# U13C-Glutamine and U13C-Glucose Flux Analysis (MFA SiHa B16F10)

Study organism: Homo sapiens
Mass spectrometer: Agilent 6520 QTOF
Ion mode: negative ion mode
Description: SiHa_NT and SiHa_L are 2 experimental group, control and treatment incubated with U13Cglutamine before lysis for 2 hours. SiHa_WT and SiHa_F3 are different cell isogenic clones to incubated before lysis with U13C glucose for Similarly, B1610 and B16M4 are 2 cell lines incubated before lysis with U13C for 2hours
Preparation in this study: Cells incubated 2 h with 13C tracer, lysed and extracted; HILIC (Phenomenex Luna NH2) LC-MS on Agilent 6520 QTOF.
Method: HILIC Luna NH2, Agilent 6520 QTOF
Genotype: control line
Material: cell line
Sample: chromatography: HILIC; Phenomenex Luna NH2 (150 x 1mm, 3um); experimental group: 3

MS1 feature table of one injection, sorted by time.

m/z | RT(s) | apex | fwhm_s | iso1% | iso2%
848.614 | 431 | 1.5e3 | 46 | - | -
997.013 | 432 | 2.0e3 | 124 | - | -
606.558 | 432 | 1.3e3 | 37 | - | -
334.134 | 432 | 1.3e3 | 7 | - | -
601.231 | 432 | 1.1e3 | 32 | - | -
847.611 | 434 | 2.7e3 | 63 | - | -
208.070 | 434 | 2.0e3 | 70 | - | -
218.023 | 434 | 1.3e3 | 35 | - | -
203.077 | 435 | 1.9e3 | 9 | - | -
354.033 | 435 | 1.3e3 | 32 | - | -
617.442 | 435 | 1.2e3 | 35 | - | -
193.062 | 436 | 3.8e3 | 25 | - | -
273.124 | 436 | 1.8e3 | 33 | - | -
386.817 | 436 | 1.5e3 | 89 | - | -
360.127 | 436 | 1.5e3 | 42 | - | -
280.025 | 436 | 1.4e3 | 31 | - | -
352.857 | 436 | 1.1e3 | 9 | - | -
272.101 | 437 | 1.7e3 | 77 | - | -
448.304 | 437 | 1.6e3 | 76 | - | -
227.199 | 437 | 1.6e3 | 19 | - | -
616.429 | 439 | 2.4e3 | 45 | - | -
212.077 | 439 | 1.5e3 | 48 | - | -
166.016 | 439 | 1.3e3 | 11 | - | -
618.430 | 441 | 2.6e3 | 44 | 47 | -
74.025 | 441 | 2.0e3 | 16 | - | -
203.073 | 441 | 1.5e3 | 13 | - | -
965.659 | 441 | 1.2e3 | 54 | - | -
147.060 | 441 | 1.2e3 | 15 | - | -
174.100 | 441 | 1.0e3 | 25 | - | -
343.037 | 442 | 1.8e3 | 50 | - | -
141.016 | 442 | 1.8e3 | 195 | - | -
120.042 | 442 | 1.2e3 | 9 | - | -
359.117 | 443 | 1.4e3 | 57 | - | -
177.039 | 444 | 2.4e3 | 17 | - | -
479.172 | 444 | 2.0e3 | 93 | - | -
328.066 | 444 | 1.2e3 | 47 | - | -
242.079 | 445 | 1.6e3 | 11 | - | -
784.514 | 446 | 1.9e3 | 35 | - | -
381.108 | 447 | 3.1e3 | 37 | 15 | -
823.576 | 447 | 1.1e3 | 15 | - | -
846.598 | 449 | 2.8e3 | 73 | - | -
262.069 | 449 | 2.2e3 | 60 | - | -
345.114 | 449 | 1.3e3 | 8 | - | -
487.077 | 449 | 1.1e3 | 22 | - | -
148.041 | 450 | 1.2e3 | 10 | - | -
172.097 | 451 | 2.0e3 | 25 | - | -
158.081 | 452 | 1.9e3 | 37 | - | -
885.583 | 452 | 1.9e3 | 59 | - | -
174.103 | 452 | 1.4e3 | 33 | - | -
480.168 | 454 | 1.4e3 | 48 | - | -
284.266 | 454 | 1.0e3 | 110 | - | -
203.076 | 456 | 1.4e3 | 8 | - | -
477.162 | 457 | 1.6e3 | 50 | - | -
289.055 | 457 | 1.2e3 | 6 | - | -
419.960 | 458 | 1.3e3 | 41 | - | -
174.099 | 459 | 1.2e3 | 9 | - | -
733.485 | 460 | 2.4e3 | 35 | 36 | -
910.603 | 460 | 1.9e3 | 62 | - | -
173.090 | 460 | 1.1e3 | 17 | - | -
810.526 | 461 | 1.6e3 | 65 | - | -
214.143 | 461 | 1.2e3 | 35 | - | -
390.812 | 461 | 1.1e3 | 27 | - | -
718.524 | 461 | 1.1e3 | 10 | - | -
837.545 | 463 | 2.8e3 | 54 | - | -
228.158 | 463 | 1.5e3 | 16 | - | -
228.160 | 464 | 1.6e3 | 32 | - | -
272.099 | 465 | 1.7e3 | 36 | - | -
121.029 | 466 | 1.9e3 | 38 | - | -
359.119 | 466 | 1.2e3 | 15 | - | -
345.103 | 466 | 1.0e3 | 8 | - | -
275.106 | 467 | 1.1e3 | 14 | - | -
177.037 | 468 | 2.2e3 | 30 | - | -
396.016 | 468 | 1.5e3 | 50 | - | -
250.023 | 471 | 2.2e3 | 16 | - | -
127.006 | 472 | 1.4e3 | 15 | - | -
543.013 | 474 | 1.7e3 | 63 | - | -
168.075 | 475 | 1.0e3 | 59 | - | -
147.063 | 476 | 3.0e3 | 28 | - | -
331.266 | 477 | 1.2e3 | 27 | - | -
235.178 | 478 | 1.6e3 | 22 | - | -
1021.092 | 478 | 1.2e3 | 35 | - | -
148.041 | 479 | 1.5e3 | 16 | - | -
744.547 | 480 | 2.6e3 | 116 | 45 | -
773.059 | 480 | 1.5e3 | 45 | - | -
134.059 | 481 | 2.7e3 | 45 | - | -
625.065 | 481 | 1.6e3 | 41 | - | -
275.108 | 481 | 1.1e3 | 5 | - | -
766.536 | 482 | 2.4e3 | 74 | - | -
401.946 | 482 | 1.0e3 | 41 | - | -
273.125 | 483 | 3.5e3 | 42 | - | -
909.599 | 483 | 3.1e3 | 65 | - | -
848.550 | 483 | 2.6e3 | 30 | 57 | -
772.516 | 483 | 1.9e3 | 29 | 74 | -
434.126 | 483 | 1.1e3 | 46 | - | -
750.081 | 484 | 2.6e3 | 36 | - | -
867.559 | 484 | 2.3e3 | 45 | 51 | -
746.503 | 485 | 2.0e3 | 40 | 73 | -
798.534 | 485 | 1.0e3 | 46 | - | -
374.035 | 486 | 3.5e3 | 44 | - | -
896.075 | 486 | 2.4e3 | 42 | 34 | 61
